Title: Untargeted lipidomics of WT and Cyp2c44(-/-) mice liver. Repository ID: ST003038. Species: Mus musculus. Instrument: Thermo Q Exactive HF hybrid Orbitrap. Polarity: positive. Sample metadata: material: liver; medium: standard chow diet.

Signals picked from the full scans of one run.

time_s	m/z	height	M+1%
90	353.136	2.5e6	-
90	306.154	2.2e6	-
90	413.216	1.9e6	-
90	415.194	1.9e6	-
90	325.126	1.8e6	-
90	381.152	1.7e6	-
90	264.180	1.7e6	-
90	201.112	1.7e6	-
90	273.133	1.6e6	-
90	323.089	1.5e6	-
90	369.152	1.5e6	-
90	541.261	1.4e6	-
90	399.141	1.3e6	-
90	305.136	1.3e6	-
90	347.206	1.3e6	-
90	294.191	1.3e6	-
90	377.157	1.3e6	-
90	218.139	1.2e6	-
90	415.172	1.2e6	-
90	425.178	1.2e6	-
90	204.123	1.2e6	-
90	359.146	1.1e6	-
90	249.110	1.1e6	-
90	308.206	1.0e6	-
90	411.162	9.6e5	-
90	320.170	8.4e6	14
90	313.163	7.7e6	-
90	404.227	7.4e6	-
90	257.138	6.3e6	16
90	230.139	5.9e6	-
90	315.180	5.7e6	-
90	248.149	5.3e6	-
90	225.112	5.2e6	-
90	350.181	5.2e6	-
90	362.181	5.1e6	-
90	288.144	5.1e6	-
90	381.188	4.8e6	-
90	390.248	4.6e6	22
90	299.149	4.5e6	-
90	399.199	4.4e6	-
